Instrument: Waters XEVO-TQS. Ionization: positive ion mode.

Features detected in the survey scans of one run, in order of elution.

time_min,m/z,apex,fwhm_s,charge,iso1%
5.49,158.016,7.5e6,24,-,-
5.49,193.941,6.1e6,71,-,-
5.49,150.011,5.7e6,49,-,-
5.49,237.932,4.4e6,41,-,-
5.49,69.064,3.4e6,143,-,-
5.52,293.128,1.2e7,27,-,-
5.52,148.859,1.2e7,12,-,-
5.52,148.794,1.2e7,8,-,-
5.52,292.744,1.1e7,35,-,-
5.52,293.320,1.1e7,22,-,-
5.52,292.936,1.1e7,31,-,-
5.52,292.872,1.1e7,27,-,-
5.52,293.256,8.9e6,33,-,-
5.52,292.808,8.7e6,37,-,-
5.52,293.448,8.3e6,24,-,-
5.52,293.512,7.3e6,33,-,-
5.52,293.576,5.2e6,33,-,-
5.52,292.615,5.0e6,39,-,-
5.52,222.180,5.0e6,94,-,-
5.52,217.185,4.8e6,67,-,-
5.52,392.756,4.4e6,16,-,-
5.52,145.849,4.3e6,59,-,-
5.52,194.453,4.3e6,51,-,-
5.56,293.064,1.0e7,24,-,-
5.56,177.931,9.2e6,112,-,-
5.56,178.316,9.1e6,112,-,-
5.56,178.252,8.8e6,137,-,-
5.56,292.680,6.9e6,35,-,-
5.56,194.133,6.7e6,69,-,-
5.56,171.080,6.1e6,75,-,-
5.56,193.812,5.4e6,73,-,-
5.56,252.852,3.9e6,20,-,-
5.59,193.620,5.3e6,18,-,-
5.59,150.075,4.5e6,67,-,-
5.62,228.135,7.6e7,8,-,-
5.62,219.170,7.3e7,10,-,-
5.62,228.071,7.3e7,8,-,-
5.62,228.199,7.3e7,8,-,-
5.62,228.007,7.2e7,8,-,-
5.62,219.042,7.0e7,8,-,-
5.62,227.943,6.9e7,8,-,-
5.62,228.263,6.9e7,8,-,-
5.62,228.327,6.4e7,8,-,-
5.62,228.391,6.1e7,8,-,-
5.62,228.455,5.9e7,8,-,-
5.62,227.879,5.8e7,8,-,-
5.62,227.815,5.7e7,8,-,-
5.62,228.519,4.7e7,8,-,-
5.62,227.751,4.7e7,8,-,-
5.62,250.034,4.3e7,8,-,-
5.62,250.162,4.0e7,8,-,-
5.62,249.842,3.9e7,8,-,-
5.62,250.291,3.9e7,8,-,-
5.62,250.227,3.8e7,8,-,-
5.62,249.970,3.8e7,8,-,-
5.62,250.098,3.7e7,8,-,-
5.62,249.778,3.6e7,8,-,-
5.62,227.687,3.5e7,8,-,-
5.62,250.355,3.5e7,8,-,-
5.62,249.906,3.4e7,8,-,-
5.62,250.419,3.2e7,8,-,-
5.62,250.483,3.0e7,8,-,-
5.62,228.583,3.0e7,8,-,-
5.62,249.714,2.9e7,6,-,-
5.62,249.650,2.1e7,6,-,-
5.62,266.171,9.3e6,8,-,-
5.62,272.190,8.4e6,8,-,-
5.62,272.126,8.3e6,8,-,-
5.62,265.850,8.3e6,10,-,-
5.62,272.318,7.7e6,10,-,-
5.62,272.061,7.7e6,8,-,-
5.62,194.197,7.5e6,67,-,-
5.62,271.997,7.2e6,8,-,-
5.62,265.978,7.0e6,16,-,-
5.62,194.325,6.5e6,63,-,-
5.62,222.052,6.1e6,63,-,-
5.62,194.069,5.9e6,73,-,-
5.62,193.748,5.3e6,65,-,-
5.62,222.116,5.3e6,98,-,-
5.62,193.684,5.1e6,63,-,-
5.62,278.465,5.0e6,108,-,-
5.62,118.120,4.4e6,41,-,-
5.62,295.113,4.0e6,14,-,-
5.62,226.726,3.8e6,31,-,-
5.66,279.745,1.1e7,96,-,-
5.66,178.444,6.0e6,126,-,-
5.66,199.191,4.7e6,10,-,-
5.66,370.859,4.5e6,94,-,-
5.66,222.372,4.2e6,29,-,-
5.66,221.732,3.7e6,20,-,-
5.69,178.124,1.0e7,157,-,-
5.69,170.823,5.8e6,41,-,-
5.69,371.115,5.6e6,96,-,-
5.69,227.367,5.2e6,90,-,-
5.69,73.611,5.1e6,37,-,-
5.69,128.878,4.9e6,12,-,-
5.73,149.883,5.0e6,16,-,-
5.73,148.666,4.7e6,14,-,-
5.73,150.203,4.5e6,29,-,-
5.73,222.308,4.2e6,35,-,-
5.73,179.148,4.1e6,22,-,-
5.73,216.737,4.0e6,10,-,-
5.76,177.803,8.4e6,139,-,-
5.76,371.307,5.9e6,35,-,-
5.76,371.371,4.7e6,84,-,-
5.76,371.499,4.6e6,31,-,-
5.76,150.267,3.7e6,14,-,-
5.79,177.996,9.9e6,145,-,-
5.79,170.887,6.8e6,98,-,-
5.79,392.884,6.4e6,35,-,-
5.79,171.400,6.0e6,67,-,-
5.79,216.673,4.9e6,20,-,-
5.79,87.636,4.8e6,43,-,-
5.79,149.755,4.1e6,16,-,-
5.79,199.127,3.6e6,12,-,-
5.79,101.085,3.3e6,16,-,-
5.83,178.060,1.0e7,155,-,-
5.83,178.188,1.0e7,139,-,-
5.83,217.057,6.4e6,31,-,-
5.83,216.993,5.9e6,59,-,-
5.83,216.929,5.3e6,69,-,-
5.83,149.819,4.7e6,55,-,-
5.83,217.377,4.6e6,20,-,-
5.83,74.379,4.4e6,29,-,-
5.83,149.691,4.1e6,14,-,-
5.83,113.957,4.0e6,14,-,-
5.83,118.248,3.9e6,24,-,-
5.83,117.800,3.7e6,20,-,-
5.86,216.865,5.0e6,22,-,-
5.86,170.631,4.8e6,37,-,-
5.86,238.957,4.7e6,16,-,-
5.86,392.756,4.1e6,20,-,-
5.86,117.992,4.1e6,27,-,-
5.86,129.135,3.5e6,16,-,-
5.86,199.319,3.3e6,18,-,-
5.86,195.221,3.1e6,12,-,-
5.90,99.996,1.3e7,77,-,-
5.90,99.804,1.2e7,75,-,-
5.90,171.144,7.7e6,55,-,-
5.90,226.854,5.1e6,35,-,-
5.90,171.464,4.5e6,33,-,-
5.90,69.064,3.4e6,12,-,-
5.90,221.668,3.2e6,16,-,-
5.90,118.312,3.1e6,20,-,-
5.90,239.341,3.1e6,10,-,-
5.93,100.188,1.2e7,90,-,-
5.93,280.258,1.1e7,135,-,-
5.93,99.740,1.0e7,106,-,-
5.93,280.322,9.7e6,126,-,-
5.93,217.121,6.8e6,53,-,-
5.93,99.548,5.9e6,84,-,-
5.93,371.435,4.5e6,27,-,-
5.93,88.341,3.7e6,16,-,-
5.93,234.795,3.2e6,18,-,-
5.96,99.932,1.2e7,90,-,-
5.96,239.021,3.8e6,16,-,-
5.96,280.578,3.6e6,12,-,-
5.96,128.750,3.3e6,12,-,-
5.96,161.026,3.1e6,14,-,-
6.00,73.995,7.5e6,112,-,-
6.00,361.639,5.3e6,33,-,-
6.00,239.085,4.8e6,29,-,-
6.00,88.277,4.2e6,24,-,-
6.00,238.829,3.6e6,20,-,-
6.03,100.060,1.3e7,94,-,-
6.03,100.252,1.2e7,69,-,-
6.03,99.676,9.1e6,112,-,-
6.03,171.016,7.2e6,59,-,-
6.03,74.251,7.0e6,67,-,-
6.03,222.244,4.6e6,27,-,-
6.03,235.307,4.0e6,61,-,-
6.03,297.290,4.0e6,10,-,-
6.03,238.893,3.4e6,24,-,-
6.07,88.020,5.4e6,35,-,-
6.07,362.215,4.8e6,24,-,-
6.07,363.240,4.8e6,29,-,-
6.07,362.791,4.3e6,24,-,-
6.10,362.279,6.0e6,14,-,-
6.10,362.151,4.8e6,27,-,-
6.13,99.868,1.1e7,98,-,-
6.13,360.038,9.0e6,22,-,-
6.13,361.703,6.9e6,27,-,-
6.13,361.575,6.7e6,20,-,-
6.13,361.959,6.5e6,29,-,-
6.13,281.410,6.3e6,10,-,-
6.13,251.891,5.8e6,35,-,-
6.13,362.599,5.1e6,10,-,-
6.13,362.407,4.1e6,16,-,-
6.17,100.316,1.2e7,88,-,-
6.17,361.511,9.4e6,22,-,-
6.17,361.447,8.4e6,35,-,-
6.17,359.782,8.1e6,37,-,-
6.17,359.718,7.7e6,33,-,-
6.17,361.767,6.7e6,33,-,-
6.17,252.147,6.7e6,22,-,-
6.17,73.931,6.6e6,96,-,-
6.17,360.294,6.4e6,29,-,-
6.17,238.124,5.9e6,27,-,-
6.17,237.804,5.7e6,18,-,-
6.17,320.917,5.5e6,8,-,-
